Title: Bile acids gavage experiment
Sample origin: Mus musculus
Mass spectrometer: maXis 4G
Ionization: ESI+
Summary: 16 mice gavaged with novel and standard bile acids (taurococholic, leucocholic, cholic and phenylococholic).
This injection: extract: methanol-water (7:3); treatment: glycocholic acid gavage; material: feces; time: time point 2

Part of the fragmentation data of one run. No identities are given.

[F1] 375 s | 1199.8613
415.2796,100; 807.5718,98; 413.2646,95;
808.5773,48; 414.2674,28; 416.2834,27;
433.2910,18; 805.5602,12; 809.5782,12;
806.5575,7; 417.2834,5; 434.2963,4;
419.1828,4

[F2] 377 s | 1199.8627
415.2798,100; 807.5774,70; 413.2646,39;
808.5782,28; 416.2821,19; 433.2919,19;
414.2691,9; 809.5740,8; 434.2953,5;
806.5687,4; 417.2833,3; 807.4777,3;
810.5879,3

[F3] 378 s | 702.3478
702.3451,100; 357.2799,8; 335.1308,7;
464.1743,7; 478.1316,6; 620.2823,6;
356.2639,6; 498.1560,6; 340.0927,5;
415.2849,5; 311.1269,5; 281.0959,5;
506.7982,5; 393.2807,4; 147.0394,4;
355.2629,4; 205.1598,4; 321.2572,4;
201.1655,4; 621.2996,4; 658.1816,4;
292.1964,3

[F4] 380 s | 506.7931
357.2781,100; 355.2600,73; 266.0361,30;
358.2801,26; 415.2780,24; 356.2667,20;
416.2883,16; 192.0682,15; 248.0209,12;
199.1475,11; 284.0466,9; 167.1074,9;
247.1665,8; 447.2405,8; 504.2809,8;
449.2574,8; 230.0134,7; 119.0910,7;
163.1488,6; 229.1944,6; 505.2579,6;
411.2542,6

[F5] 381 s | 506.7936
355.2603,100; 357.2780,63; 266.0378,42;
358.2850,32; 415.2831,26; 192.0673,25;
356.2583,25; 447.2392,15; 195.1380,14;
229.1924,12; 467.2629,12; 221.1568,11;
505.2475,11; 339.2699,11; 184.0739,10;
284.0407,10; 146.0644,10; 201.1696,10;
267.0324,10; 147.1186,9; 371.2615,9;
355.1964,9

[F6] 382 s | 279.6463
184.0744,100; 104.1108,28; 190.9642,27;
216.9782,23; 149.0143,22; 125.0024,19;
136.9316,16; 228.9771,13; 198.9671,13;
112.9943,10; 180.9588,10; 172.9536,9;
95.0910,9; 131.0077,9; 162.9482,9;
86.1017,8; 210.9676,8; 240.0985,6;
163.0169,6; 246.9898,6; 121.1055,6;
244.0249,6

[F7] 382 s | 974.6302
192.0668,100; 542.3203,47; 355.2606,16;
604.3242,16; 193.0710,15; 543.3179,10;
520.3309,8; 356.2687,8; 564.3369,7;
104.1127,6; 146.0618,6; 582.3422,5;
605.3242,4; 521.3425,3; 546.3212,3

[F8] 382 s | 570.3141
520.3359,100; 184.0765,72; 521.3437,51;
104.1117,37; 502.3234,18; 447.2369,14;
192.0669,10; 449.2590,9; 248.0211,7;
509.3018,7; 522.3355,6; 475.3239,6;
337.2749,6; 465.2459,6; 205.1394,6;
223.1700,6; 369.1862,5; 503.3171,5;
523.3439,5; 474.7973,5; 295.1492,5;
133.0873,5

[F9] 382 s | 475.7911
184.0746,100; 449.2562,93; 431.2465,72;
337.2029,65; 473.1968,61; 467.2649,45;
280.1451,36; 240.0993,35; 104.1105,34;
415.2771,31; 450.2550,29; 413.2381,28;
397.3046,21; 289.1503,21; 337.2660,19;
474.2061,17; 475.7928,15; 338.2108,13;
137.0623,13; 395.2166,13; 241.0971,12;
441.3418,12

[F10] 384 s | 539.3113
483.2454,100; 104.1109,38; 146.9844,6;
484.2482,5; 337.2716,3; 502.3195,3

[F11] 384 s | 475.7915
449.2570,100; 184.0741,57; 467.2662,50;
415.2818,42; 431.2465,25; 240.0976,23;
306.2777,22; 337.2000,20; 432.2467,16;
450.2785,15; 104.1114,15; 337.2701,15;
149.0959,13; 473.3787,13; 473.3037,13;
109.1063,13; 475.7915,12; 357.2815,11;
95.0919,11; 299.2484,10; 413.2351,10;
126.0262,10

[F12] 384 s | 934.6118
542.3202,100; 543.3247,30; 104.1112,15;
483.2438,12; 544.3322,8; 484.2530,6;
520.3339,4

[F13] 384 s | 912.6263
520.3366,100; 521.3396,28; 542.3208,12;
184.0777,10; 104.1114,8

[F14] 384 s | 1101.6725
520.3346,100; 521.3399,24; 104.1126,20;
542.3259,11; 543.3317,9; 184.0690,8;
1048.5342,6; 358.2746,6; 174.0621,5;
462.3312,5; 206.1000,5; 438.3002,5;
520.2684,5; 674.4279,5; 146.0689,5;
522.3340,5; 471.3014,5; 442.2238,4;
954.9744,4; 195.1048,4; 328.2339,4;
425.3038,4

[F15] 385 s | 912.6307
520.3345,100; 521.3344,26; 184.0711,11;
104.1139,11; 542.3144,11; 543.3276,6;
482.3235,5; 452.2557,5; 541.2955,5;
133.0994,5; 520.2662,4; 391.2536,4;
393.2863,4; 171.1026,4; 433.2604,4;
357.2766,4; 522.3305,4; 523.3015,4;
201.1238,4; 483.2933,4; 173.1347,4;
221.1579,4

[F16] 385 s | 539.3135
483.2458,100; 104.1124,54; 146.9863,22;
537.3042,11; 509.2933,11; 357.2838,10;
484.2474,10; 537.3494,10; 275.1980,10;
121.1109,8; 143.0904,7; 175.1481,7;
480.4825,7; 193.0841,7; 449.2550,6;
86.1017,6; 185.1182,6; 271.2133,5;
185.1672,5; 230.0237,5; 311.1538,5;
367.2972,5

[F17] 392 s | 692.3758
692.3755,100; 393.2635,11; 175.1528,9;
553.2836,9; 300.2399,8; 282.2801,8;
549.4601,7; 326.1479,7; 491.2987,7;
431.2835,7; 189.0309,6; 350.2908,6;
133.0832,6; 263.2017,6; 353.2130,6;
357.1648,6; 565.2050,6; 229.1553,6;
259.0456,6; 617.4011,6; 280.2368,6;
644.3981,6

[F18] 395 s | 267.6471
184.0748,100; 216.9769,52; 198.9671,42;
104.1123,33; 125.0016,27; 190.9641,24;
112.9930,22; 228.9781,20; 131.0062,19;
86.1020,13; 149.0099,12; 163.0169,11;
162.9479,11; 95.0882,10; 185.0804,10;
136.9290,10; 172.9512,9; 105.1174,9;
244.0204,8; 192.9625,8; 133.1114,7;
156.8934,7

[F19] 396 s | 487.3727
487.3717,100; 469.3325,9; 295.2081,9;
134.0645,9; 163.0815,8; 431.2402,8;
485.3500,8; 122.0721,8; 351.2319,8;
401.3326,8; 95.0198,7; 194.0838,7;
366.2745,7; 85.0322,7; 184.0729,7;
128.9613,7; 154.1229,7; 297.1882,6;
263.1790,6; 419.2704,6; 429.0263,6;
279.6919,6

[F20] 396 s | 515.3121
459.2448,100; 104.1117,57; 513.3169,17;
313.2761,7; 146.9863,6; 184.0783,6;
460.2530,5; 467.2685,5; 449.2591,5;
512.2800,4; 369.1977,4; 400.3230,3;
142.9372,3; 497.2339,3

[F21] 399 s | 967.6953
495.3409,100; 496.3456,50; 497.3549,26;
500.3531,9; 578.3864,7; 503.3738,7;
499.3268,6; 948.3956,6; 473.1902,6;
136.0805,5; 953.5741,5; 965.4684,5;
123.0833,5; 325.2680,5; 321.1291,5;
535.3220,5; 350.2623,5; 479.8120,5;
540.3346,5; 488.8936,5; 520.2914,5;
494.2487,4

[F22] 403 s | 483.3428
481.3075,100; 184.0680,95; 437.2469,77;
177.1103,62; 333.2160,62; 159.1153,60;
161.1334,59; 313.2733,59; 215.1807,52;
255.1588,43; 481.3613,43; 135.1223,42;
95.0902,41; 149.1001,40; 209.1183,38;
339.2886,37; 145.0655,36; 317.1837,36;
438.2676,36; 157.1011,35; 216.1239,34;
354.1772,33

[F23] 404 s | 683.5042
683.5013,100; 681.4870,3; 352.2533,3;
351.2442,3; 680.4520,3; 297.2355,2;
680.4100,2; 355.2547,2; 485.2643,2;
353.2633,2; 225.1312,2; 269.1915,2;
104.1111,2; 177.0891,2; 279.2215,2;
608.2098,2; 216.1621,2; 293.2284,2;
602.3453,2; 417.2852,2; 658.2070,1;
101.0708,1

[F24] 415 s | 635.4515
355.2140,100; 337.2036,68; 356.2180,19;
338.2090,10; 357.2158,4; 339.1907,3

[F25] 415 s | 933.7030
635.4491,100; 355.2125,70; 636.4556,48;
337.2027,37; 356.2150,15; 637.4624,10;
338.2097,7; 351.1783,7; 333.1762,4;
632.4301,3

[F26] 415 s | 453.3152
453.3152,100; 115.0419,37; 137.0607,15;
415.2687,7; 415.2962,6; 165.0890,6;
337.2005,5; 107.0904,5; 361.2576,5;
185.1291,5; 324.9099,5; 168.0235,5;
147.1238,5; 207.0955,4; 137.1321,4;
163.0670,4; 308.0168,4; 295.1028,4;
334.8301,4; 136.1241,4; 153.0876,4;
146.9931,4

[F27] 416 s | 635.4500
355.2146,100; 337.2024,38; 338.2089,16;
356.2161,15; 133.0882,9; 337.1628,8;
339.1872,7; 520.2645,7; 321.2446,7;
536.2376,7; 353.2092,6; 321.1703,5;
318.2094,5; 581.3937,5; 281.1740,5;
170.9909,5; 502.2717,5; 237.1160,5;
247.0930,5; 213.1468,5; 317.2085,5;
355.1485,5

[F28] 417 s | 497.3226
497.3249,100; 184.0768,20; 105.1166,13;
124.0505,9; 195.1297,8; 323.0176,7;
179.1548,7; 455.3056,6; 209.1532,6;
245.0459,6; 222.9399,6; 320.9843,6;
462.2666,6; 155.0310,5; 197.0896,5;
495.3164,5; 458.3515,5; 490.2871,5;
216.1402,5; 189.1824,5; 258.1152,5;
327.0991,5

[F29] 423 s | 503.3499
503.3530,100; 501.3524,11; 135.0837,7;
121.1045,6; 282.1926,6; 184.0715,6;
163.1584,5; 355.2110,5; 485.2541,5;
208.1096,5; 255.1497,5; 170.1045,5;
196.0863,5; 233.2274,5; 262.1527,5;
320.0434,5; 147.1139,5; 95.0854,5;
103.0419,4; 135.0051,4; 229.1273,4;
378.2498,4

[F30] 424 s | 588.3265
214.0492,100; 588.3199,14; 299.1363,12;
215.0519,11; 464.2138,10; 180.1010,7;
297.1179,3; 353.1811,3; 254.0424,3;
79.0628,3; 520.3266,3

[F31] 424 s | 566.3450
146.0623,100; 192.0657,46; 174.0572,35;
357.2847,18; 149.1364,12; 147.0595,11;
175.1493,11; 193.0720,10; 118.0702,8;
195.1431,7; 474.2504,7; 201.1611,7;
165.0918,7; 239.1768,7; 199.1012,6;
247.1684,6; 161.1349,6; 275.2137,6;
261.1794,5; 81.0766,5; 189.1630,5;
175.0568,5

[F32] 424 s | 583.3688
192.0674,100; 146.0633,77; 174.0596,29;
357.2806,19; 147.0723,18; 125.1056,13;
193.0730,12; 515.3173,11; 121.1112,10;
131.0870,9; 358.2843,9; 248.0267,8;
145.1114,8; 175.0506,8; 148.0042,7;
249.0899,7; 212.1474,7; 247.1777,7;
464.2859,7; 267.1498,7; 149.1379,6;
93.0722,6

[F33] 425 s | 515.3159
515.3168,100; 98.9928,11; 198.9759,10;
147.1217,10; 197.0835,9; 431.2443,7;
259.0862,7; 123.1172,7; 132.1046,6;
249.0059,6; 275.1689,6; 473.2873,6;
93.0724,6; 467.2866,5; 189.1119,5;
229.1972,5; 133.0968,5; 427.2531,5;
299.1315,5; 343.1814,5; 464.3014,5;
252.0847,5

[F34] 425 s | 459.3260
459.3255,100; 397.2716,31; 95.0899,17;
457.2853,15; 151.0776,11; 457.3232,10;
193.1217,8; 399.2816,8; 170.0297,8;
415.2738,8; 311.2255,7; 121.0984,7;
217.1578,7; 81.0755,7; 238.1714,6;
283.2386,6; 258.1085,6; 213.0671,6;
214.0437,6; 217.1902,6; 191.1435,6;
201.0996,6

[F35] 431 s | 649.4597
649.4652,100; 337.2261,13; 194.0811,9;
622.0522,7; 212.0757,7; 353.2537,7;
187.1556,7; 429.2744,7; 147.0715,7;
226.1335,7; 335.2153,7; 646.3250,7;
370.1568,6; 401.2536,6; 307.2524,6;
395.2656,6; 211.1698,6; 279.2307,6;
131.0585,6; 238.1199,6; 300.2503,6;
305.2427,6

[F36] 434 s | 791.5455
451.2714,100; 791.5452,33; 452.2749,29;
433.2627,28; 319.2234,20; 359.2924,13;
415.2503,13; 434.2629,7; 416.2579,6;
413.2647,6; 399.2936,5; 317.2072,5;
245.2210,5; 412.2451,4; 95.0890,4;
453.2742,4; 497.3366,4; 383.2813,3;
318.2100,3

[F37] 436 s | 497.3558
155.0131,100; 124.0422,85; 98.9885,81;
495.3037,19; 95.0931,17; 184.0731,17;
433.2554,11; 137.0639,9; 156.0156,9;
175.1500,8; 123.0490,7; 367.2986,7;
353.1896,7; 451.2726,7; 159.1201,7;
189.1625,7; 239.1767,6; 109.1065,6;
111.0829,6; 179.0615,6; 421.3510,6;
223.0310,6

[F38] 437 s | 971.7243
497.3560,100; 498.3596,20; 495.3387,18;
711.4926,8; 497.2771,7; 149.1026,7;
612.8992,7; 411.3303,7; 457.2476,7;
498.3253,7; 848.7598,7; 322.2418,6;
341.2051,6; 353.2068,6; 605.3822,6;
627.2826,6; 502.3289,6; 969.7138,6;
503.0922,6; 711.4266,6; 147.0787,5;
474.2186,5

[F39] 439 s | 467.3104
467.3094,100; 317.2512,27; 318.2441,12;
465.2946,10; 151.0771,8; 421.2634,7;
107.0873,7; 155.0052,6; 326.2332,5;
129.0754,4; 229.9766,4; 180.1103,4;
341.2844,4; 135.1191,4; 178.1373,4;
179.0589,4; 353.2322,4; 123.1230,4;
278.8304,4; 271.1238,4; 195.1100,4;
273.0930,4

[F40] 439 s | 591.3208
301.1582,100; 180.1033,58; 299.1399,29;
302.1624,20; 303.1739,17; 181.1058,16;
302.1420,16; 151.0812,10; 124.0834,9;
147.9920,7; 148.0067,7; 188.1309,5;
475.2726,5; 387.1407,5; 156.0685,5;
300.1204,5; 190.1458,5; 314.9437,5;
438.2422,5; 297.1710,5; 165.0833,5;
119.0941,5

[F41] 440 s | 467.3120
467.3092,100; 317.2431,31; 318.2490,10;
151.0757,3; 194.1274,3; 261.1835,3;
135.0040,2; 98.9882,2; 173.0581,2;
263.2083,2; 149.1321,2; 258.1478,2;
421.2559,2; 465.2236,2; 150.1071,2;
155.0540,2; 189.1320,1; 125.0654,1;
120.0442,1; 354.2177,1; 167.1118,1;
116.0791,1

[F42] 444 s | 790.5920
467.3141,100; 468.3145,33; 466.3076,10;
346.2701,7; 469.3237,4; 465.3003,4

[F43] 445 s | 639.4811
357.2286,100; 339.2198,49; 375.2390,48;
358.2307,23; 639.4878,16; 376.2451,14;
340.2198,10; 359.2359,4; 346.2685,3

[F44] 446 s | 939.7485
639.4852,100; 640.4876,35; 357.2294,11;
641.4963,8; 375.2415,6; 640.4335,4;
639.3982,4; 465.3195,3; 642.5097,3;
376.2390,3

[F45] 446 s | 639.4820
357.2300,100; 375.2396,56; 339.2183,52;
340.2239,16; 358.2322,15; 639.4865,11;
376.2479,10; 346.2663,6; 355.2339,4;
341.2388,4; 375.1872,3; 377.2433,3

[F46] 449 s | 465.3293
465.3314,100; 317.2365,16; 381.2784,14;
357.2597,10; 105.0763,8; 189.1333,7;
145.1033,6; 151.0780,6; 156.0933,6;
179.1008,6; 184.0739,6; 370.8789,6;
222.1145,5; 133.1024,5; 176.1144,5;
253.1982,5; 260.1242,5; 368.1113,5;
178.1667,5; 139.0804,5; 140.1206,5;
162.1546,5

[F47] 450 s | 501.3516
501.3541,100; 451.2646,11; 433.2739,10;
499.3268,10; 337.2723,8; 117.0700,8;
499.3739,7; 415.2507,6; 498.3616,6;
135.0852,6; 354.8250,5; 191.0145,5;
360.1945,5; 147.1214,5; 167.0386,5;
171.0340,5; 121.0653,4; 485.1667,4;
399.1506,4; 186.1015,4; 372.8736,4;
241.0472,4

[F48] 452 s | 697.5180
697.5193,100; 133.0671,3; 346.2755,3;
237.0901,3; 87.0518,2; 279.2231,2;
520.2273,2; 564.2752,2; 262.1982,2;
271.2448,2; 99.0854,2; 159.1223,2;
191.1244,2; 323.2514,2; 331.1608,2;
164.0829,2; 281.1373,2; 187.0588,2;
599.2641,2; 235.1589,2; 563.2686,2;
695.2960,2

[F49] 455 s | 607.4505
607.4487,100; 337.2345,36; 165.0911,26;
338.2367,17; 293.2074,12; 140.1122,10;
91.0522,10; 605.3953,9; 183.1230,9;
253.1509,8; 142.9418,8; 197.0846,8;
136.0861,7; 257.0987,7; 248.1338,7;
131.0871,7; 605.3551,7; 263.2260,7;
141.0758,6; 267.1861,6; 442.2155,6;
279.2348,6

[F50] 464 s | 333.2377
91.0611,100; 240.2753,16; 240.2539,12;
92.0652,7; 307.0959,5; 134.9726,5;
117.0589,4; 258.8749,4; 164.9948,4

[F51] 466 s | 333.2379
91.0598,100; 240.2670,84; 241.2665,11;
155.0811,4; 97.1354,4; 92.0620,4

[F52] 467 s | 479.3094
479.3121,100; 395.2521,16; 201.1642,9;
275.1984,9; 187.0478,7; 327.1956,7;
354.1993,7; 357.2817,7; 333.2098,6;
339.2722,6; 149.1293,6; 315.2281,6;
396.2650,6; 224.0697,6; 107.0904,6;
175.1131,5; 175.0805,5; 247.1693,5;
255.0256,5; 175.1400,5; 133.1010,5;
141.0769,5

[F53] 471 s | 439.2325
337.2050,100; 338.2016,26; 319.1975,24;
355.2119,21; 320.1861,15; 123.0461,12;
319.1653,8; 203.0886,8; 161.1340,8;
107.0937,7; 237.1043,7; 183.0798,6;
202.1054,6; 317.1875,6; 321.2070,6;
91.0598,6; 191.1039,6; 197.1180,6;
89.0634,6; 137.0603,6; 205.1208,6;
105.0777,6

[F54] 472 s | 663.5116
377.2650,100; 378.2663,21; 309.2385,14;
309.1375,9; 379.2663,7; 175.1117,7;
311.1091,6; 197.0691,6; 643.2813,5;
194.1302,5; 310.2200,5; 125.0602,5;
367.1559,4; 622.0463,4; 178.0114,4;
191.1160,4; 472.9662,4; 499.7782,4;
148.0072,4; 235.1452,4; 306.1726,4;
121.0913,4

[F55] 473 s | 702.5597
348.2845,100; 377.2637,32; 349.2903,17;
378.2650,11; 177.1130,6; 169.0904,6;
279.2344,5; 249.1735,5; 201.1633,4;
213.0914,4; 189.1176,4; 85.0337,4;
131.0861,4; 267.1243,4; 133.0855,3;
179.1071,3; 539.2996,3; 537.3123,3;
277.1744,3; 86.1001,3

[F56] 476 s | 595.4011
335.1875,100; 317.1773,78; 318.1783,19;
336.1917,14; 337.1969,4; 358.2100,4;
462.2615,4

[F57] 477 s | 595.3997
335.1882,100; 317.1779,76; 336.1910,21;
318.1826,14; 323.1883,3; 319.1779,3

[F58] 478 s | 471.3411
471.3417,100; 321.2728,21; 322.2809,10;
317.1787,3; 173.0578,3; 152.0784,2;
203.1892,2; 213.0866,2; 469.3121,2;
205.1208,2; 177.1570,2; 172.0500,2;
187.1101,2; 320.1884,2

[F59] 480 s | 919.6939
471.3411,100; 470.3330,36; 472.3427,25;
473.3470,7

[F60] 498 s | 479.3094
165.0934,100; 166.0950,16; 119.0870,9;
109.0994,9; 135.1152,8; 137.0628,8;
361.1952,7; 137.0957,6; 190.0892,6;
226.0414,6; 162.1409,5; 175.1453,5;
131.0933,5; 149.1400,5; 187.0718,5;
267.0836,5; 201.1669,5; 187.1575,5;
197.0760,5; 349.2164,5; 298.9045,5;
184.8887,5

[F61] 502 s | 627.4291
325.2094,100; 326.2134,21; 349.2103,13;
327.2114,3

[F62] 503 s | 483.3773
483.3773,100; 481.3291,17; 453.3610,14;
321.2726,8; 182.0906,7; 480.3223,6;
111.0812,5; 263.0555,5; 323.1361,5;
175.1492,5; 123.0538,5; 162.0662,5;
165.0885,5; 182.0593,5; 337.2155,5;
301.1282,5; 318.2370,4; 351.1432,4;
210.0955,4; 232.1780,4

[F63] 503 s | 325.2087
186.2238,100; 265.0998,11; 184.2047,8;
187.2277,8; 151.1143,6; 105.0730,6;
79.0563,5
